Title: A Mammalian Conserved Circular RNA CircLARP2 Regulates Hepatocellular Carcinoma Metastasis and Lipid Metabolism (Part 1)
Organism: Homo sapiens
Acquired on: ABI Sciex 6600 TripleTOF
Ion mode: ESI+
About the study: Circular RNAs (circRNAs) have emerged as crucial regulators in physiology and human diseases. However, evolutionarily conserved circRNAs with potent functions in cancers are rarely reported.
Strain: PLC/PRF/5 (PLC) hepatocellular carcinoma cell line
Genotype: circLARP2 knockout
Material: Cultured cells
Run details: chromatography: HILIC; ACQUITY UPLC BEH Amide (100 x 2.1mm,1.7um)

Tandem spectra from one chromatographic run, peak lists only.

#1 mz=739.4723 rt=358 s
[164.029,4] [357.234,4] [446.133,4] [567.404,4] [737.187,4] [739.463,100]

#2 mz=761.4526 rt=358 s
[180.000,28] [341.009,14] [739.459,14] [761.462,100]

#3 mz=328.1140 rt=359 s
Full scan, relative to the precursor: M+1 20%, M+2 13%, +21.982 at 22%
[141.980,4] [150.050,8] [150.061,30] [196.066,100]

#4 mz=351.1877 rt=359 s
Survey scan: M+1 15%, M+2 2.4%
[60.056,14] [70.070,8] [112.077,27] [128.074,100] [130.088,11] [172.097,21] [189.132,14] [214.111,8] [231.142,72] [256.114,14]

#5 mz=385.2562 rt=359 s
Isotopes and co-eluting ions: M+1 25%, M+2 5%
[60.058,30] [70.061,30] [112.090,30] [157.111,30] [175.116,40] [229.151,50] [254.154,30] [272.176,40] [368.225,30] [385.257,100]

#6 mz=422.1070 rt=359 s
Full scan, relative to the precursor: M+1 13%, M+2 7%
[209.134,1] [321.051,1] [321.063,1] [351.159,1] [388.128,1] [404.097,1] [404.114,1] [406.128,3] [406.173,1] [422.106,100]

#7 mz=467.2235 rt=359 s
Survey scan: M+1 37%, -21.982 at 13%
[86.095,20] [112.087,20] [140.078,20] [227.115,20] [258.146,20] [258.157,20] [269.127,20] [286.173,40] [304.165,100] [467.221,100]

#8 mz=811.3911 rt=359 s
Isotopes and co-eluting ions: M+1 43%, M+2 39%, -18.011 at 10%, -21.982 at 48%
[406.111,5] [446.115,2] [729.173,2] [751.055,2] [751.167,2] [811.392,100]

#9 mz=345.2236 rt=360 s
[70.062,67] [70.067,67] [84.048,33] [84.056,100] [114.049,33] [118.992,33] [141.980,67] [155.075,33] [232.136,67] [345.228,67]

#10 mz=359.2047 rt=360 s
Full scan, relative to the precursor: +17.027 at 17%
[44.047,25] [70.062,50] [112.081,25] [114.063,50] [116.069,50] [120.000,25] [158.098,50] [175.126,75] [229.131,50] [359.202,100]

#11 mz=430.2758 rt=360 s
[104.067,25] [129.105,50] [164.029,100] [211.150,25] [289.076,25] [305.075,50] [413.130,25] [413.241,25] [413.281,25]

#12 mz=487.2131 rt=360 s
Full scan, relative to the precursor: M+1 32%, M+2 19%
[87.039,15] [87.046,15] [104.068,60] [104.110,15] [138.053,15] [168.059,45] [186.074,45] [204.082,100] [222.093,60] [366.146,30]

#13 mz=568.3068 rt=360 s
[218.104,50] [372.153,50] [372.183,100] [506.068,50]

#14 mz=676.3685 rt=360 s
[180.002,19] [435.192,39] [435.227,19] [560.310,19] [676.359,100] [676.377,77]

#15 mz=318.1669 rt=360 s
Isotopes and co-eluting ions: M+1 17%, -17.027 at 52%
[86.100,100] [108.049,33] [154.058,33] [189.022,33]

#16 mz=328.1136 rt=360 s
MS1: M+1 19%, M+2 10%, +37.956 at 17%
[128.957,3] [150.064,38] [196.071,100]

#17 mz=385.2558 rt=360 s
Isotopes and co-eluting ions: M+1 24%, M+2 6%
[60.058,31] [70.068,77] [112.081,31] [157.111,31] [175.118,31] [229.153,100] [254.165,46] [272.170,46] [367.263,62] [368.214,46]

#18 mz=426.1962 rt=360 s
[70.059,33] [164.928,33] [254.116,67] [309.160,33] [355.141,100] [355.160,33] [426.190,67]

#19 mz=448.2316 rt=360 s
[70.066,33] [164.031,67] [211.120,100] [221.095,33] [228.152,33] [377.213,67] [404.140,67] [448.225,100]

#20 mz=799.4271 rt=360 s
[611.319,100] [710.396,100]

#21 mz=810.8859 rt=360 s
[588.149,50] [751.090,50] [810.892,100]

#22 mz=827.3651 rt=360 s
[179.998,5] [406.122,5] [827.370,100]

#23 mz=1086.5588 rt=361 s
[1055.613,100] [1056.635,100]

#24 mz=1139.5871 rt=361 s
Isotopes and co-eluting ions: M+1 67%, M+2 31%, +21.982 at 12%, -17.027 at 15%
[1086.609,2] [1136.099,2] [1139.592,100]

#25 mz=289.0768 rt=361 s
[70.065,100] [120.000,50] [179.073,50] [272.176,50]

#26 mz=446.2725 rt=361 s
[62.983,6] [120.001,16] [164.025,100] [225.163,6] [305.075,23] [305.087,6] [327.097,9] [375.218,6] [375.229,6] [429.256,6]

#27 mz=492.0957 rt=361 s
[70.059,50] [70.069,50] [104.050,50] [164.034,50] [210.017,100] [267.167,50] [305.050,50] [315.688,50] [351.057,100] [426.739,100]

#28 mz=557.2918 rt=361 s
[89.060,33] [164.025,33] [557.297,100]

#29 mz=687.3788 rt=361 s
[446.092,19] [609.291,19] [643.330,19] [687.375,100]

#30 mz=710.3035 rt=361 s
[180.002,25] [687.279,25] [710.313,100]

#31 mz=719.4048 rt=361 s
[710.265,34] [719.398,100]

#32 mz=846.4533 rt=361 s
[179.992,100] [843.670,100]

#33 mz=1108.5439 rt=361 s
[1027.162,10] [1046.578,10] [1048.247,10] [1060.494,10] [1108.536,100]

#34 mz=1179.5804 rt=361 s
[1179.040,10] [1179.488,31] [1179.580,100] [1179.981,10]

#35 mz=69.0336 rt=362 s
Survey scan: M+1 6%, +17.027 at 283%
[41.039,100]

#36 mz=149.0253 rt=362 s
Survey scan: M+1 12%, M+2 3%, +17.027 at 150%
[46.993,50] [65.038,100] [105.066,50]

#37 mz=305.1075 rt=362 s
[62.973,4] [62.982,20] [120.000,43] [164.033,100] [174.017,4] [176.061,8] [260.064,4] [260.092,4] [270.078,4]

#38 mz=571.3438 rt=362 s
[133.081,11] [164.020,11] [268.125,11] [286.129,11] [289.074,11] [340.200,11] [406.125,11] [406.154,11] [411.193,11] [571.341,100]

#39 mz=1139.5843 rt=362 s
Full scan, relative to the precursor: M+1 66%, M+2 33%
[1136.066,100]

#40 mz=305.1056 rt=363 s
[62.981,23] [120.003,100] [164.018,90] [174.003,6] [174.014,6] [176.062,12] [192.034,6] [269.081,12]

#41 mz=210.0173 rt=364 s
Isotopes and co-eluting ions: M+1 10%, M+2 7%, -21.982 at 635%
[72.081,100] [84.078,20] [96.080,40] [118.988,40] [118.997,40] [146.012,20] [152.037,20]

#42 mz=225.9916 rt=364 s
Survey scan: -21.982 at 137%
[68.044,100] [109.066,100]

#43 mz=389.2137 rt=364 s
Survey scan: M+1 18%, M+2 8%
[70.062,26] [111.039,26] [115.090,26] [116.075,26] [141.987,26] [158.087,26] [203.160,26] [238.997,40] [259.143,26] [389.209,100]

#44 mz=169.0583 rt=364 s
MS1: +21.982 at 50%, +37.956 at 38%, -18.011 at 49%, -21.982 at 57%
[96.070,100]

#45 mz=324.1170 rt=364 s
[86.093,50] [265.051,100]

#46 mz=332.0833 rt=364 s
[128.947,50] [128.957,50] [164.042,50] [173.029,50] [191.044,100]

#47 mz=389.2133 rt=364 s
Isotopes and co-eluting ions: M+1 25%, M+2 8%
[70.062,25] [100.053,25] [115.092,25] [116.064,25] [141.980,50] [158.094,50] [164.031,25] [172.108,50] [175.117,50] [239.001,100]

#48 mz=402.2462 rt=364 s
[70.066,50] [164.025,100] [200.153,50] [402.252,50]

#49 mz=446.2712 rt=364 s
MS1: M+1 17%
[120.002,19] [164.024,79] [225.165,14] [225.180,14] [305.068,19] [375.232,24] [375.251,19] [429.251,19] [429.277,14] [446.267,100]

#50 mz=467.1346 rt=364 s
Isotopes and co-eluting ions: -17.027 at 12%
[126.055,50] [287.078,100] [335.095,50]

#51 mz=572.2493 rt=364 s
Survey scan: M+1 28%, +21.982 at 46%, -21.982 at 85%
[446.080,100] [471.197,100]

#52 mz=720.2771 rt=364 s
[720.183,14] [720.254,57] [720.315,100] [720.337,14] [720.416,14] [720.462,29] [720.507,29]

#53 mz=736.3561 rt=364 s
[341.193,100]

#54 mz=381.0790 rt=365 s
[40.959,26] [107.077,26] [119.998,26] [128.955,26] [129.094,26] [157.963,26] [164.027,50] [232.985,50] [240.026,100] [277.015,50]

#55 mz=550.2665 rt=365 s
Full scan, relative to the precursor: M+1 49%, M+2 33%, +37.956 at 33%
[126.056,76] [200.137,76] [204.091,50] [210.023,50] [228.140,100] [228.150,50] [327.092,50] [347.171,76] [424.075,50] [468.131,50]

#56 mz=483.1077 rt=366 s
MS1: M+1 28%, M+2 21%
[89.059,100] [158.016,100] [200.036,100]

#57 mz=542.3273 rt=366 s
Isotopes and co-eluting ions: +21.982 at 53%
[86.095,22] [212.099,22] [305.068,11] [307.184,11] [308.148,11] [325.193,22] [396.213,22] [428.282,22] [525.281,22] [542.322,100]

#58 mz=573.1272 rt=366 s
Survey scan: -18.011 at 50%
[164.029,60] [191.044,20] [287.947,20] [291.048,60] [291.063,60] [305.070,40] [305.080,60] [432.108,100] [446.116,60] [446.133,40]

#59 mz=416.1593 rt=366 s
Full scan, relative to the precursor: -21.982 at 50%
[71.081,10] [85.099,6] [129.056,10] [169.061,6] [213.083,48] [226.073,17] [244.081,9] [299.116,6] [345.139,18] [416.163,100]

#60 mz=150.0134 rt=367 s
[43.013,10] [45.030,19] [45.036,19] [56.043,10] [56.053,19] [58.062,19] [60.077,63] [61.010,29] [62.979,100] [87.043,97]

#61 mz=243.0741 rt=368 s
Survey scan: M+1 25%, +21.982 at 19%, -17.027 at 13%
[58.065,50] [81.047,50] [86.092,50] [111.065,50] [122.070,100] [123.067,50] [123.083,50] [156.051,50] [156.062,50]

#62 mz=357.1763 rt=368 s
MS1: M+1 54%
[115.036,16] [119.055,16] [129.098,32] [136.082,100] [138.106,16] [153.125,16] [160.079,16] [181.099,16] [208.105,48] [225.131,81]

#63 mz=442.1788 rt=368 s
[59.060,19] [142.042,19] [142.051,19] [195.070,19] [195.078,29] [226.068,38] [239.095,66] [323.043,19] [345.121,87] [345.142,100]

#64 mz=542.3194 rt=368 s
[212.097,18] [218.157,18] [307.177,18] [308.148,18] [325.186,18] [325.206,18] [331.248,18] [379.189,18] [396.216,18] [542.319,100]

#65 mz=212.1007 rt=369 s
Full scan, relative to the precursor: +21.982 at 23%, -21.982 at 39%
[45.033,33] [58.067,33] [68.048,33] [89.060,33] [95.055,33] [109.061,33] [124.084,33] [153.127,33] [154.036,33] [167.076,100]

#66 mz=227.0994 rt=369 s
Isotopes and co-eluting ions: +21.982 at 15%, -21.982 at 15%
[69.072,13] [83.058,13] [84.078,26] [109.066,13] [110.070,100] [137.066,13] [139.077,13]

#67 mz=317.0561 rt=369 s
[84.078,100] [98.987,50] [120.003,50] [128.959,50] [129.094,100] [129.109,50] [164.029,50] [169.098,50] [203.112,50]

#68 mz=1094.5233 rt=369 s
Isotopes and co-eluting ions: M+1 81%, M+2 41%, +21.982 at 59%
[986.783,1] [1050.073,1] [1064.462,1] [1065.094,1] [1091.015,1] [1091.070,2] [1091.112,2] [1091.159,2] [1094.513,100]

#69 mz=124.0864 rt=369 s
[42.038,100] [56.051,100] [81.044,50] [82.993,50] [83.059,100] [83.068,50] [95.060,50]

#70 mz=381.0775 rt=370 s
[120.002,50] [182.019,100] [182.028,50] [308.099,50] [365.109,50]

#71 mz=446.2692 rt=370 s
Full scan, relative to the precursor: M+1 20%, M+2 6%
[86.097,13] [164.027,100] [211.110,52] [219.129,26] [228.154,26] [341.237,26] [375.237,26] [428.252,26] [429.236,26] [429.256,26]

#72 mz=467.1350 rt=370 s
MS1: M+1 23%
[104.103,1] [164.023,1] [203.062,2] [221.026,2] [280.090,3] [287.066,4] [335.079,2] [335.100,3] [449.118,2] [467.134,100]

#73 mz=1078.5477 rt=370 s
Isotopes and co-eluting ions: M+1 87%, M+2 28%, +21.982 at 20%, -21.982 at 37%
[467.134,1] [467.161,1] [1075.202,1] [1075.235,1] [1078.550,100]

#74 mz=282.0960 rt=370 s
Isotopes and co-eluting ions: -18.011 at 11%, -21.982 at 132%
[56.043,33] [84.046,33] [86.095,67] [87.027,33] [87.043,33] [104.104,100] [150.073,33] [223.021,100]

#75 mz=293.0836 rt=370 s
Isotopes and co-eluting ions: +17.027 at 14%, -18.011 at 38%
[293.066,50] [293.080,100] [293.104,50]

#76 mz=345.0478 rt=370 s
[70.066,100] [114.055,50] [116.066,100] [116.073,50] [141.982,50] [151.094,50] [175.115,50] [194.018,50] [215.114,50] [327.076,100]

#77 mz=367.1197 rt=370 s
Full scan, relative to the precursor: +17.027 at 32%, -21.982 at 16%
[138.055,100] [139.055,50] [205.061,50] [266.118,50] [280.097,50] [349.190,50]

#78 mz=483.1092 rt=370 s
[70.060,7] [86.095,7] [104.107,28] [221.024,7] [236.996,14] [258.112,7] [280.092,21] [296.035,7] [296.059,28] [483.113,100]

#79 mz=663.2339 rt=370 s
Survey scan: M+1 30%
[104.103,3] [221.020,5] [280.088,100]

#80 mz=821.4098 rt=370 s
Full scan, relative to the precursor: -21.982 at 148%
[258.101,50] [280.090,100] [280.102,50] [576.232,50] [803.375,50] [818.839,50] [818.891,100]

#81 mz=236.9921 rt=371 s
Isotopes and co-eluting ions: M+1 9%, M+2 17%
[154.904,100]

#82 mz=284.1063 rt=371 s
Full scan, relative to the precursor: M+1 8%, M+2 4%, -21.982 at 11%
[71.075,11] [86.095,100] [101.037,15] [104.109,76] [125.002,76] [166.058,25] [184.070,24] [184.078,11] [207.028,11] [266.084,11]

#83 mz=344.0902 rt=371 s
[71.074,18] [86.093,55] [86.901,18] [87.103,37] [89.056,18] [197.034,37] [269.063,37] [326.068,73] [326.091,73] [344.091,100]

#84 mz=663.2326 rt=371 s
[104.104,5] [221.018,7] [279.209,2] [280.090,100] [281.098,2] [296.049,5] [296.071,9] [508.091,2] [567.157,5] [567.190,2]

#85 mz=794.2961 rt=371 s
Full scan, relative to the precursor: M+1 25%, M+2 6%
[104.104,4] [221.018,2] [280.092,13] [361.218,3] [537.203,81] [794.304,100]

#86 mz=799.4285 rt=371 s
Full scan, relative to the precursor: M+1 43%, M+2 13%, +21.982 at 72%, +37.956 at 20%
[280.102,31] [453.232,31] [453.247,47] [453.276,31] [524.277,31] [537.167,63] [623.347,78] [710.385,47] [794.296,100] [794.340,47]

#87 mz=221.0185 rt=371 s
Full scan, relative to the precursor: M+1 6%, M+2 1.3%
[59.050,100] [109.101,100]

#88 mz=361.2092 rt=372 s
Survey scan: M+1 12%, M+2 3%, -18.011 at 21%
[104.109,100]

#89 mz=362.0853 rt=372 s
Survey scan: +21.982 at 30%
[86.100,23] [104.109,100] [105.112,30] [198.974,16] [221.020,38] [266.093,7] [266.995,7] [280.097,7] [344.059,8] [344.091,8]

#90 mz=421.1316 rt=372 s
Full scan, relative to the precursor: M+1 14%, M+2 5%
[86.093,9] [104.104,71] [198.968,14] [221.020,81] [279.235,5] [280.088,100] [363.074,5]

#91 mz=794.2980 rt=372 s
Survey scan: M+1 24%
[104.104,4] [280.090,9] [361.213,2] [537.197,86] [794.296,100]

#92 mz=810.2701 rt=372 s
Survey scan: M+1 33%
[86.093,2] [104.104,2] [280.095,3] [296.068,53] [361.202,3] [361.232,4] [537.213,10] [553.162,100] [794.276,6] [794.316,16]

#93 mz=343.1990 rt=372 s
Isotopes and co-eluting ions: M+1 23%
[71.073,10] [86.097,100]

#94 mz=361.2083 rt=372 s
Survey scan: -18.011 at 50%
[60.081,2] [104.107,100]

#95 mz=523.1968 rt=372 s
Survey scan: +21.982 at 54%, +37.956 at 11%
[86.093,6] [104.104,30] [240.097,12] [258.101,100] [266.095,30] [280.092,18] [310.122,37] [369.178,12] [464.110,24] [464.153,35]

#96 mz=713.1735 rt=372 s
[104.101,15] [104.113,22] [280.085,72] [361.210,29] [456.060,36] [456.084,62] [537.174,22] [537.187,29] [537.222,22] [713.181,100]

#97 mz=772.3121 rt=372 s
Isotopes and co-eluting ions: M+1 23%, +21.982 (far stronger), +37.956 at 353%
[104.104,3] [258.110,22] [361.216,3] [515.214,100] [772.311,4]

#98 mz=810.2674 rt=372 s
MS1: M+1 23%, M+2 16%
[104.106,2] [296.061,43] [361.226,3] [553.175,100]

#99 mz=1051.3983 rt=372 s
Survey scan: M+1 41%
[537.203,1] [553.168,1] [794.292,49] [1051.393,100]

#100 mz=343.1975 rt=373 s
[56.050,3] [71.073,12] [86.096,100] [104.106,3]

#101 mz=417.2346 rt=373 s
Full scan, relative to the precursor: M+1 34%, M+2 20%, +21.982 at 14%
[86.095,7] [101.053,5] [101.064,3] [104.110,4] [105.107,3] [160.134,100] [221.024,3] [280.099,3]

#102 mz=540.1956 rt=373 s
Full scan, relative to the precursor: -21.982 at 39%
[104.100,27] [104.110,27] [105.109,27] [221.026,27] [223.015,27] [224.030,27] [280.090,68] [281.097,98] [282.095,95] [283.103,100]

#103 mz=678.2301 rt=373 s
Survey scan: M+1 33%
[104.100,12] [104.116,25] [221.013,12] [280.092,100] [296.051,12] [421.120,74] [421.172,12] [456.054,25] [456.081,12] [537.206,75]

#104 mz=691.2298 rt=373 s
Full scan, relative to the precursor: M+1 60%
[221.024,19] [280.073,19] [280.088,19] [280.106,38] [434.123,100] [434.141,38] [456.057,19] [537.170,29] [537.203,29] [691.234,38]

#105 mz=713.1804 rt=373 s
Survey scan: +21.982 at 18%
[104.108,11] [221.022,4] [272.125,4] [280.097,28] [361.202,7] [361.229,7] [456.066,28] [537.193,15] [537.232,7] [713.185,100]

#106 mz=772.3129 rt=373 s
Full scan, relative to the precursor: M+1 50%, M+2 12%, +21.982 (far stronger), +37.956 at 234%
[104.103,2] [258.103,16] [361.208,2] [515.210,100]

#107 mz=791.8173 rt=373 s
[207.204,25] [258.101,25] [258.115,25] [515.223,100] [537.203,25] [663.202,50] [663.249,50] [663.271,50] [663.738,50]

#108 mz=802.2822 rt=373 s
[296.068,25] [537.200,25] [545.166,49] [545.189,34] [553.165,41] [794.256,19] [794.280,25] [794.308,32] [794.339,19] [802.276,100]

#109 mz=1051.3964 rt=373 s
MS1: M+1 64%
[537.180,1] [794.300,44] [1051.398,100]

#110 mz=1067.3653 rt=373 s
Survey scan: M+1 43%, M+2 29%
[280.090,4] [553.142,7] [553.165,15] [794.272,11] [794.308,19] [794.339,11] [810.264,74] [1051.398,43] [1051.444,18] [1067.365,100]

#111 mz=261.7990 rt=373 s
[86.092,100] [104.107,100] [105.109,50] [106.114,100] [116.015,50] [124.992,50] [127.008,50] [129.002,50] [216.123,50]

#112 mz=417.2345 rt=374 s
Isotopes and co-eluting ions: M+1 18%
[101.056,2] [101.064,2] [104.103,2] [160.134,100] [221.014,2]

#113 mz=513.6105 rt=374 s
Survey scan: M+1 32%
[104.101,50] [258.101,100] [280.079,50]

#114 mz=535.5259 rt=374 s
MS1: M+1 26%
[104.106,100] [278.074,50] [280.093,50]

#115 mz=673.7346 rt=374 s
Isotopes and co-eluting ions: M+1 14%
[104.106,30] [236.998,12] [280.095,32] [281.086,12] [296.064,100] [361.213,12] [537.181,32] [537.207,47] [553.159,31] [553.195,18]

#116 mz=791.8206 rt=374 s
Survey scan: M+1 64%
[104.107,50] [534.150,50] [534.679,50] [534.699,50] [535.193,50] [537.194,50] [662.696,50] [663.214,100] [663.243,100] [663.279,100]

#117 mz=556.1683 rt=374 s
[89.053,11] [104.106,11] [105.105,11] [237.997,11] [238.995,11] [239.995,23] [297.066,23] [298.047,45] [298.069,45] [299.065,100]

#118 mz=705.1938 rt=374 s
[104.107,20] [280.090,39] [361.221,20] [448.074,20] [448.095,7] [448.110,32] [448.146,7] [537.197,87] [545.167,13] [705.200,100]
